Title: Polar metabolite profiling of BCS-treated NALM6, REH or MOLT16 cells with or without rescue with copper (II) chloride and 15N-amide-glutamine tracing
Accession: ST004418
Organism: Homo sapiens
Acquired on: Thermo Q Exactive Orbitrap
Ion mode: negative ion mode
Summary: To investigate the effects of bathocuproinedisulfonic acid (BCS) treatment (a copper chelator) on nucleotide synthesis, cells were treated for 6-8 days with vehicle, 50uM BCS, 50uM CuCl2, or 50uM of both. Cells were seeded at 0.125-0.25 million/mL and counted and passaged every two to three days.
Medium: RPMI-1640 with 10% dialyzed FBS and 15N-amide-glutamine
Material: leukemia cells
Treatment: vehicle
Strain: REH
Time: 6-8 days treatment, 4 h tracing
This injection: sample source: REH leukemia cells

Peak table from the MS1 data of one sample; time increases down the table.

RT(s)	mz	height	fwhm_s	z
536	280.029	4.5e5	9	-
536	164.985	4.5e5	7	-
536	350.976	4.4e5	4	-
536	364.070	4.4e5	3	-
536	155.037	4.3e5	9	-
536	349.059	4.3e5	3	-
536	302.052	4.2e5	3	-
536	263.041	3.9e5	3	-
536	100.041	3.9e5	25	-
536	210.984	3.7e5	7	-
536	145.025	3.7e5	6	-
536	238.979	3.6e5	3	-
536	172.027	3.6e5	22	-
536	167.000	3.6e5	13	-
536	231.052	3.6e5	3	-
536	469.101	3.5e5	3	1
536	274.057	3.5e5	3	-
536	578.949	3.4e5	4	-
536	249.062	3.4e5	3	-
536	263.022	3.3e5	3	-
536	193.036	3.2e5	12	-
536	381.085	3.2e5	6	-
536	293.177	3.0e5	4	-
536	271.058	3.0e5	3	-
536	293.069	3.0e5	10	-
536	409.080	2.9e5	4	-
536	137.026	2.9e5	15	-
536	222.992	2.7e5	3	-
536	174.014	2.7e5	12	-
536	321.065	2.7e5	3	-
536	122.026	2.6e5	25	-
536	229.036	2.5e5	3	-
536	431.077	2.5e5	16	-
536	325.999	2.5e5	3	-
536	293.052	2.4e5	9	-
536	172.959	2.4e5	13	-
536	159.031	2.3e5	12	-
536	268.018	2.3e5	3	-
536	173.047	2.3e5	6	-
536	275.042	2.2e5	4	-
